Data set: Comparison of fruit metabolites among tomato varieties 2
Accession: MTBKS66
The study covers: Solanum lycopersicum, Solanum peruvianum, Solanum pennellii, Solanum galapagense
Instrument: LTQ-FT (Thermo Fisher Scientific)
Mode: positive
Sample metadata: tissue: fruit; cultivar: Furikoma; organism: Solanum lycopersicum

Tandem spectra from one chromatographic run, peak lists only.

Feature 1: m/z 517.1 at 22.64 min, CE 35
163.1,28 499.1,999

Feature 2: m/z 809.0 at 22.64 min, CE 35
517.4,61 680.6,83 759.5,73 762.2,80 763.2,116
764.2,88 773.5,261 776.4,85 778.5,99 779.6,233
780.4,241 782.0,999 782.8,131 785.4,255 786.0,682
790.1,62 791.4,113 794.8,71

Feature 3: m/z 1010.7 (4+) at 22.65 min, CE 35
953.8,92 970.5,71 973.3,94 974.7,172 977.4,444
981.8,996 1237.3,102 1252.4,98 1264.8,113 1265.7,108
1268.9,68 1270.1,147 1271.1,485 1299.1,70 1302.6,169
1303.2,133 1308.3,541 1309.0,999

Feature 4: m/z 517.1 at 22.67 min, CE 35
499.2,999

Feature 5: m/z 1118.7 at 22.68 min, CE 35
640.3,341 741.3,999 1090.4,520 1100.4,587

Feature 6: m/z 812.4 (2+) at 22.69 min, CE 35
666.0,65 666.7,116 667.5,104 680.0,105 680.7,445
681.4,477 723.1,140 724.0,176 737.3,976 738.1,999
789.3,293 794.7,158 803.0,74 1067.4,75 1165.5,133
1166.5,126 1167.5,155 1223.6,83

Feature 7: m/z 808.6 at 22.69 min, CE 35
395.6,57 475.5,51 519.7,59 533.7,148 535.4,62
680.4,118 747.6,95 770.2,92 773.1,91 776.3,233
780.2,999 780.9,132 782.0,519 785.7,292 786.4,71
790.1,425 791.1,235 791.8,51

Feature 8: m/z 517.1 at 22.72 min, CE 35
337.1,44 435.2,44 435.8,27 457.0,26 495.4,28
499.1,999

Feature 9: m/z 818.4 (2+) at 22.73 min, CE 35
472.2,71 665.8,103 680.0,544 722.7,132 736.6,653
744.2,133 778.0,525 786.6,999 801.1,180 994.4,109
995.4,63 1065.5,179 1066.6,63 1164.5,404 1165.5,163
1221.6,84 1222.6,63 1358.5,119

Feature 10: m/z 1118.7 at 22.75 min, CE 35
356.9,513 408.4,448 476.1,638 1026.1,999

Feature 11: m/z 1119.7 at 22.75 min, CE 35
358.3,934 930.3,999 1017.9,468 1027.3,706

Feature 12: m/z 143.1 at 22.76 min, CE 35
71.1,77 83.2,36 97.2,113 99.1,31 101.2,25
102.0,695 107.0,45 115.2,34 120.1,28 122.0,37
122.7,217 125.1,999 131.4,56 134.1,47

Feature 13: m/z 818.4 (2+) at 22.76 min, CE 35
472.3,74 666.1,141 680.0,494 722.5,88 736.6,650
744.5,103 777.8,371 778.6,111 786.6,999 801.1,168
994.4,100 1065.5,174 1066.5,75 1164.5,450 1165.6,169
1221.4,97 1222.5,82 1358.6,118

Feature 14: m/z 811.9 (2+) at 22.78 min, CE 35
666.1,65 666.9,113 680.2,279 680.9,529 722.8,67
723.6,182 736.8,473 737.5,999 738.4,52 789.0,306
794.1,138 802.6,53 1066.5,76 1067.5,42 1164.5,56
1165.6,135 1166.5,148 1223.5,71

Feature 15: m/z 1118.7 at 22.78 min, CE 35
680.7,147 682.5,315 783.0,326 811.5,310 1029.1,999
1042.7,608 1060.3,838

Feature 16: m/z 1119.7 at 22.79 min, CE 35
813.0,999 909.3,377 1092.8,844

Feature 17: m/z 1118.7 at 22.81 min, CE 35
663.0,329 678.3,452 794.8,573 971.6,772 1086.8,999
1100.6,909

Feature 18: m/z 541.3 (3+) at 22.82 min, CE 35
491.3,132 509.7,89 525.6,57 679.9,32 736.5,999
737.5,22

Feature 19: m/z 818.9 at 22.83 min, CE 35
472.3,95 571.4,56 666.1,115 679.8,249 680.5,303
687.9,92 722.4,79 736.2,434 737.1,304 744.5,99
745.1,55 777.8,379 778.6,238 786.6,999 787.6,108
801.1,177 801.9,57 808.4,66

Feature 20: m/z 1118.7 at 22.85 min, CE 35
860.5,999 1060.6,734 1077.5,751

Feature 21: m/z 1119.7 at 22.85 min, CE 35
791.4,234 794.3,742 810.6,437 828.7,999 873.7,382
1096.5,771

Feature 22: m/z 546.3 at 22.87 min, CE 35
404.9,450 406.1,112 415.1,83 455.2,149 472.2,224
474.5,97 475.3,85 483.8,200 489.1,181 490.1,82
491.4,139 497.6,999 498.4,237 509.3,126 519.0,74
524.7,355 533.4,874 534.6,617

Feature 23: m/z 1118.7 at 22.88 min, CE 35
783.4,324 1100.4,999 1101.4,406

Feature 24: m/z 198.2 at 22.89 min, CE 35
69.1,536 72.1,248 79.1,244 81.2,514 83.2,991
86.2,262 93.1,477 95.2,577 97.0,999 100.2,368
107.1,557 111.0,391 114.1,400 121.1,715 125.2,246
128.2,257 156.2,204 180.3,334

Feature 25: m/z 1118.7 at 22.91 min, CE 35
865.4,394 955.3,763 1060.6,787 1100.7,999

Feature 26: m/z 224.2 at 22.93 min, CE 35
154.3,257 159.0,63 161.0,343 165.5,113 168.0,68
178.3,163 180.1,65 182.9,743 187.1,202 188.1,191
189.1,253 190.1,290 191.4,118 196.4,154 197.1,383
206.1,63 207.1,999 208.2,645

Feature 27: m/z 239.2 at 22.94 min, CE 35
89.3,273 96.2,240 109.0,264 133.1,999 167.1,532
168.3,234 171.0,182 177.3,506 181.2,168 195.3,296
197.9,571 202.0,168 203.2,965 211.2,313 221.2,815
222.2,271 223.0,284 230.2,321

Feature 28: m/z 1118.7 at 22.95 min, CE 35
609.6,999 763.6,675 769.5,511 808.1,756 923.5,458
1012.6,939 1049.0,310 1091.7,338

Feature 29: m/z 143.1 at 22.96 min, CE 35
69.1,20 71.1,52 97.2,72 102.0,563 107.2,51
115.1,49 120.0,33 122.6,145 125.1,999 131.6,27
134.1,41

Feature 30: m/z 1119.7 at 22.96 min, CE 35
603.3,938 1067.1,999 1083.6,311

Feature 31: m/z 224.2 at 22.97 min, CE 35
150.1,58 154.0,42 159.0,47 161.0,37 168.3,50
178.2,92 182.4,59 183.1,135 188.3,113 189.0,129
190.1,46 193.3,78 196.1,37 197.0,105 198.8,93
206.1,74 207.2,999 208.2,180

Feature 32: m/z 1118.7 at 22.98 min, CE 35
500.3,82 501.1,404 759.9,999 1100.7,133

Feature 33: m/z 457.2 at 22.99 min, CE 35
149.1,38 151.2,114 165.2,110 191.3,33 193.1,29
209.1,999 421.1,47 438.7,53 439.4,35

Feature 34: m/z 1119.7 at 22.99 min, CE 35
953.1,338 956.2,199 981.6,514 1008.4,319 1031.7,999
1080.1,693

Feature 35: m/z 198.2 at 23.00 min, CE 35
69.1,594 71.0,165 72.2,218 79.2,302 81.2,577
83.1,999 86.2,183 93.1,454 95.1,490 97.1,898
100.1,321 107.1,551 111.2,334 114.1,334 121.1,479
125.1,234 128.3,270 180.2,254

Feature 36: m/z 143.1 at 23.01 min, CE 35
69.1,28 71.0,39 81.1,21 83.0,21 97.2,150
102.1,616 107.2,40 115.2,46 120.1,48 122.6,115
125.1,999 131.6,36 134.0,41 143.1,37

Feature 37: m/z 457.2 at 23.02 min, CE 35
149.2,34 151.1,130 165.1,100 191.2,25 193.2,38
209.1,999 421.2,56 438.9,57

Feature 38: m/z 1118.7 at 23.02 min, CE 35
987.7,999 1086.4,976 1100.5,426

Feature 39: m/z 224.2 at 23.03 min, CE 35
94.9,23 121.0,22 164.1,22 175.0,27 176.7,44
178.0,32 183.0,244 187.0,23 188.7,100 196.1,40
197.0,135 206.1,124 207.1,999 208.2,179 210.4,29
215.3,25

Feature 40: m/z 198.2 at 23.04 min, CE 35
67.1,149 69.2,365 79.1,245 81.1,351 83.1,999
86.2,191 93.1,372 95.2,475 97.2,874 100.1,277
107.2,601 109.2,160 111.2,367 114.2,393 121.2,417
125.1,226 128.1,342 156.2,151

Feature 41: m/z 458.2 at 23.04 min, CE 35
149.2,42 150.2,26 151.1,95 152.2,83 165.1,84
166.1,65 192.3,31 193.3,28 194.3,44 209.1,868
210.1,999 396.1,21 422.0,57 440.1,83

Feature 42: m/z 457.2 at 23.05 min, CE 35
149.1,42 151.1,132 165.2,102 193.2,35 209.2,999
421.1,52 439.0,48

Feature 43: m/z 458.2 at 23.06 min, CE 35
149.1,36 150.2,40 151.1,88 152.1,56 165.2,98
166.2,107 193.2,31 194.3,27 209.2,762 210.2,999
422.2,81 439.9,58

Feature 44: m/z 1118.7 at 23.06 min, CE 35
501.6,655 605.6,381 680.4,414 722.1,370 794.0,462
971.5,94 1057.5,999 1081.9,274

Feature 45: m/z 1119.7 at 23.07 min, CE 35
606.5,290 773.1,402 929.8,433 947.9,283 962.2,253
1023.2,246 1051.3,999

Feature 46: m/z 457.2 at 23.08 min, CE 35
149.1,35 151.2,139 165.2,103 191.2,22 193.2,33
209.2,999 421.1,45 439.0,29

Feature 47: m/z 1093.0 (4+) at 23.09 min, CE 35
1027.5,54 1036.4,67 1049.2,52 1053.2,66 1055.8,138
1056.4,127 1057.7,144 1060.3,220 1064.7,304 1337.3,62
1370.0,51 1375.1,64 1375.7,166 1381.5,423 1413.2,293
1414.0,56 1418.5,129 1419.3,999

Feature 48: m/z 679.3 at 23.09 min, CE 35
337.2,20 401.2,38 464.2,142 490.2,132 508.1,74
514.1,23 522.2,729 587.2,27 603.2,40 611.2,75
619.3,25 629.3,113 643.2,398 647.2,999 661.1,93

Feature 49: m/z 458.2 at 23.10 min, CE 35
137.1,21 149.2,42 150.3,21 151.2,99 152.2,84
165.3,93 166.3,97 192.3,25 194.2,49 209.2,717
210.3,999 396.1,44 399.3,23 414.4,22 422.1,97
440.1,82

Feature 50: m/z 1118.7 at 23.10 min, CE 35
435.4,999 490.2,958 523.2,334 989.4,349 1013.7,614

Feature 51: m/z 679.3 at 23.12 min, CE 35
315.2,28 371.1,31 401.3,44 464.3,165 490.2,150
508.1,77 522.2,853 526.2,29 587.3,21 603.2,38
611.2,77 619.2,36 629.1,142 643.1,480 647.2,999
661.1,79

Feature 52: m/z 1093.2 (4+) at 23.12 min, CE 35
1031.9,104 1053.2,401 1055.8,259 1057.3,111 1060.2,437
1064.3,377 1337.8,126 1364.2,119 1371.9,113 1375.1,250
1380.8,175 1381.4,503 1406.8,136 1409.8,107 1412.8,338
1413.6,163 1418.5,538 1419.3,999

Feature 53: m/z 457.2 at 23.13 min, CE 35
149.2,41 151.2,118 165.2,88 191.2,33 193.2,36
209.1,999 421.2,43 439.0,40

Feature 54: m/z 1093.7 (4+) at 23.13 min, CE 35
1027.7,66 1032.1,90 1052.0,77 1053.7,120 1055.7,109
1056.6,69 1060.3,426 1064.5,111 1065.1,139 1320.7,71
1343.8,107 1364.6,78 1375.8,180 1381.6,478 1382.3,105
1402.3,69 1413.8,207 1419.4,999

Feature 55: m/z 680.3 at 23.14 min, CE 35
401.1,29 402.2,27 464.3,46 465.3,134 490.1,38
491.3,125 508.2,30 509.1,71 522.2,197 523.1,706
604.3,45 612.2,86 620.2,35 630.3,135 644.2,552
648.1,999 662.1,105 663.2,23

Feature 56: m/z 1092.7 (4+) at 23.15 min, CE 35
1031.8,73 1044.5,79 1048.4,66 1049.0,60 1053.1,160
1056.0,157 1057.4,196 1059.9,160 1060.5,69 1064.5,267
1337.6,77 1343.4,62 1369.4,131 1375.3,159 1380.7,150
1381.4,218 1413.1,298 1418.8,999

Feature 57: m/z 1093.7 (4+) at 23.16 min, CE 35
1010.8,51 1027.9,57 1036.5,50 1048.9,80 1051.8,54
1053.3,97 1055.9,236 1057.0,66 1057.8,102 1060.3,316
1064.8,237 1376.5,79 1381.4,305 1382.1,135 1401.1,62
1413.3,215 1414.3,71 1419.3,999

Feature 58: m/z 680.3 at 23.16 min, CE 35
402.2,27 464.2,64 465.3,140 490.2,39 491.2,127
509.0,79 515.2,26 522.2,202 523.2,802 527.1,26
604.2,51 612.2,113 620.2,46 630.1,194 644.1,643
647.6,99 648.3,999 662.1,114

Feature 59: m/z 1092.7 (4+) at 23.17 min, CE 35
1036.0,95 1048.4,173 1052.9,199 1055.6,248 1057.2,145
1059.9,390 1064.1,217 1077.2,97 1326.5,86 1358.2,132
1363.4,69 1369.3,161 1374.4,64 1375.2,247 1380.8,406
1412.8,235 1418.5,999 1419.3,145

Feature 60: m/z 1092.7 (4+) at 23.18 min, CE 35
1051.2,61 1053.1,97 1053.8,54 1056.0,68 1057.4,65
1059.8,140 1060.4,144 1064.5,217 1358.5,78 1361.9,62
1375.0,95 1375.7,190 1381.3,295 1407.3,60 1409.6,58
1413.1,98 1413.9,73 1418.9,999

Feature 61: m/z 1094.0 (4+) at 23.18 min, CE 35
1032.3,112 1049.1,140 1051.4,101 1053.6,242 1056.1,160
1057.9,228 1060.5,473 1064.9,482 1359.4,81 1365.0,149
1375.9,298 1376.7,124 1381.2,73 1381.9,576 1413.3,212
1414.0,215 1419.1,583 1419.8,999

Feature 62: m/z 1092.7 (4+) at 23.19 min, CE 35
1012.0,86 1048.4,70 1051.2,137 1052.8,83 1055.5,234
1057.1,121 1059.8,203 1064.2,164 1292.0,76 1323.3,113
1337.6,142 1369.5,106 1375.2,278 1380.8,411 1403.5,68
1406.8,81 1412.6,228 1418.5,999

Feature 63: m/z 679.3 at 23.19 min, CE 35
315.2,22 357.3,23 371.3,30 401.2,38 464.1,187
490.2,140 508.1,98 514.1,33 522.1,999 526.1,36
587.2,30 603.3,37 611.2,106 619.2,33 629.2,170
643.2,591 647.2,972 661.1,106

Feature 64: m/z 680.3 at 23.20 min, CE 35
464.3,64 465.3,107 490.2,38 491.3,153 508.3,42
509.2,88 522.2,226 523.1,705 527.3,30 604.1,66
612.2,72 620.2,41 630.3,135 644.3,563 647.5,109
648.2,999 662.2,111 663.2,28

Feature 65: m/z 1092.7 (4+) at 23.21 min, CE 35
1031.8,138 1048.8,78 1051.2,97 1053.0,139 1055.7,111
1057.4,216 1060.0,477 1064.6,302 1343.7,95 1355.4,98
1369.8,118 1374.8,93 1375.4,163 1381.2,446 1407.4,122
1409.8,103 1413.0,219 1418.9,999

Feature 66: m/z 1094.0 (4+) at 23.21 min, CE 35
1032.2,62 1053.6,87 1056.2,145 1057.7,102 1058.4,45
1060.5,246 1065.0,180 1338.5,57 1365.3,52 1369.9,62
1370.6,53 1375.9,150 1381.7,329 1382.5,55 1413.2,56
1413.8,215 1419.5,999 1420.5,59

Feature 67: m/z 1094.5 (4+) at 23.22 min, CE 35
1032.5,98 1037.0,85 1049.4,138 1054.3,109 1056.4,200
1058.0,170 1060.8,423 1065.1,446 1359.8,75 1370.5,143
1376.2,199 1381.7,242 1382.4,398 1408.1,69 1413.9,294
1414.6,82 1419.5,548 1420.1,999

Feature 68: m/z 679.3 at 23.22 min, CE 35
315.1,23 337.1,20 357.3,21 371.1,38 401.3,56
464.2,161 490.2,149 508.1,92 522.2,921 526.2,23
586.9,30 603.3,51 611.2,70 619.1,54 629.3,144
643.2,449 647.2,999 661.1,102

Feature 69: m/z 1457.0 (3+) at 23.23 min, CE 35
1337.2,90 1341.1,88 1355.0,108 1365.9,159 1369.2,166
1370.1,123 1374.9,159 1380.9,391 1398.3,120 1400.8,173
1403.6,276 1406.8,476 1407.4,83 1409.1,143 1412.8,999
1418.3,833 1419.0,633 1436.4,119

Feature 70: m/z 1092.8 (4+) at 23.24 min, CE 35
1027.4,81 1048.9,55 1051.2,87 1053.2,116 1055.8,196
1057.4,236 1060.0,292 1064.5,369 1325.4,67 1370.0,87
1375.5,154 1381.2,338 1381.9,74 1401.2,53 1413.2,355
1418.4,90 1419.0,999 1419.8,95

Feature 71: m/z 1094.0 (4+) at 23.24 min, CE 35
1053.5,226 1056.1,495 1057.8,300 1060.5,567 1064.8,186
1342.3,92 1343.6,103 1359.0,92 1370.4,98 1375.8,105
1376.6,90 1381.6,274 1382.3,117 1404.4,103 1413.2,121
1414.1,337 1419.2,999 1419.9,753

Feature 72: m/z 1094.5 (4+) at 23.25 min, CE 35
1032.4,61 1049.4,66 1052.1,51 1053.7,123 1056.0,66
1056.8,115 1058.1,153 1060.8,239 1065.2,241 1338.7,62
1370.7,63 1376.2,109 1376.8,107 1382.1,377 1408.0,54
1413.8,113 1414.5,135 1419.9,999

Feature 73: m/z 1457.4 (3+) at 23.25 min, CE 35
1325.7,52 1338.1,72 1340.9,68 1343.5,45 1365.6,49
1368.7,69 1371.5,48 1375.0,155 1380.9,215 1397.8,82
1401.4,84 1403.3,68 1404.2,46 1406.8,233 1407.5,112
1409.4,141 1412.9,515 1418.6,999

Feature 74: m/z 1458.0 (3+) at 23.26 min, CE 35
1328.5,69 1343.3,102 1347.7,67 1359.2,62 1362.7,57
1369.4,69 1375.9,119 1381.5,227 1395.6,57 1397.8,97
1401.3,108 1403.9,142 1407.6,194 1409.6,159 1410.2,75
1412.8,114 1413.6,538 1419.2,999
